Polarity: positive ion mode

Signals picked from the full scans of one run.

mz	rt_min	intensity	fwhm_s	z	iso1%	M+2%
549.490	15.40	1.2e2	5	-	-	-
584.472	15.40	1.2e2	6	-	-	-
512.384	15.40	9.3e1	3	-	-	-
598.478	15.40	8.9e1	4	-	-	-
664.632	15.40	6.1e1	6	-	-	-
644.586	15.40	5.9e1	3	-	-	-
434.351	15.40	4.4e1	5	-	-	-
596.482	15.40	4.0e1	7	-	-	-
516.434	15.41	9.3e1	10	-	-	-
660.600	15.41	6.3e1	8	-	-	-
421.335	15.41	6.1e1	9	-	-	-
511.367	15.41	3.6e1	4	-	-	-
677.629	15.41	3.5e1	3	-	-	-
526.409	15.42	1.3e2	22	-	-	-
284.905	15.42	1.1e2	6	-	-	-
658.486	15.42	9.6e1	3	-	-	-
463.376	15.42	8.6e1	12	-	-	-
596.576	15.42	8.0e1	5	-	-	-
513.384	15.42	5.2e1	5	-	-	-
101.008	15.42	4.9e1	29	-	-	-
500.396	15.42	4.8e1	4	-	-	-
458.448	15.42	3.9e1	9	-	-	-
378.318	15.42	3.2e1	6	-	-	-
511.477	15.42	1.1e2	13	-	-	-
545.449	15.42	8.1e1	8	-	-	-
443.318	15.42	6.9e1	4	-	-	-
607.567	15.42	6.5e1	6	-	-	-
541.527	15.42	6.0e1	5	-	-	-
501.387	15.42	5.1e1	3	-	-	-
354.287	15.42	4.1e1	5	-	-	-
383.204	15.42	3.6e1	5	-	-	-
223.983	15.43	1.2e2	85	-	-	-
490.412	15.43	1.1e2	12	-	-	-
454.355	15.43	8.8e1	8	-	-	-
636.606	15.43	8.6e1	16	-	-	-
571.456	15.43	8.3e1	11	-	-	-
465.396	15.43	8.2e1	8	-	-	-
559.476	15.43	8.0e1	8	-	-	-
589.512	15.43	7.3e1	10	-	-	-
451.377	15.43	6.8e1	9	-	-	-
457.333	15.43	5.1e1	9	-	-	-
617.555	15.43	4.6e1	4	-	-	-
149.022	15.43	4.3e1	71	-	-	-
172.983	15.43	3.8e1	23	-	-	-
398.347	15.43	3.7e1	7	-	-	-
732.546	15.43	3.6e1	4	-	-	-
339.260	15.43	3.5e1	4	-	-	-
594.557	15.44	1.3e2	13	-	-	-
542.417	15.44	1.1e2	5	-	-	-
561.492	15.44	1.0e2	16	-	-	-
702.506	15.44	8.2e1	6	-	-	-
543.434	15.44	7.7e1	19	-	-	-
554.435	15.44	7.5e1	14	-	-	-
610.594	15.44	7.2e1	5	-	-	-
453.772	15.44	5.1e1	3	-	-	-
338.325	15.44	4.9e1	7	-	-	-
645.575	15.44	4.8e1	4	-	-	-
927.194	15.44	3.1e1	10	-	-	-
544.458	15.45	1.3e2	65	-	-	-
452.387	15.45	1.2e2	7	-	-	-
491.411	15.45	7.7e1	18	-	-	-
499.381	15.45	6.1e1	4	-	-	-
527.516	15.45	5.8e1	12	-	-	-
442.420	15.45	5.8e1	7	-	-	-
391.267	15.45	5.2e1	7	-	-	-
368.296	15.45	3.7e1	8	-	-	-
622.595	15.46	1.0e2	8	-	-	-
654.567	15.46	6.6e1	6	-	-	-
449.365	15.46	5.4e1	4	-	-	-
394.327	15.46	5.0e1	9	-	-	-
435.347	15.46	4.9e1	5	-	-	-
597.592	15.46	3.6e1	6	-	-	-
423.335	15.47	8.3e1	28	-	-	-
485.365	15.47	7.1e1	8	-	-	-
662.615	15.47	7.0e1	9	-	-	-
141.957	15.47	5.9e1	15	-	-	-
486.478	15.47	4.5e1	17	-	-	-
744.540	15.47	4.1e1	5	-	-	-
434.357	15.47	4.0e1	7	-	-	-
256.908	15.47	3.7e1	4	-	-	-
458.331	15.47	3.4e1	6	-	-	-
140.994	15.47	1.3e2	67	-	-	-
498.379	15.47	1.2e2	8	-	-	-
648.601	15.47	9.3e1	23	-	-	-
646.599	15.47	8.3e1	10	-	-	-
422.351	15.47	8.0e1	10	-	-	-
660.615	15.47	6.6e1	5	-	-	-
609.583	15.47	5.8e1	15	-	-	-
421.331	15.47	5.5e1	7	-	-	-
651.625	15.47	3.9e1	6	-	-	-
412.365	15.47	3.7e1	5	-	-	-
620.583	15.48	1.1e2	4	-	-	-
616.547	15.48	9.1e1	10	-	-	-
477.394	15.48	7.1e1	5	-	-	-
488.387	15.48	6.5e1	4	-	-	-
613.514	15.48	6.3e1	7	-	-	-
658.590	15.48	5.6e1	9	-	-	-
165.987	15.48	4.5e1	24	-	-	-
625.607	15.48	3.9e1	5	-	-	-
702.495	15.49	8.6e1	7	-	-	-
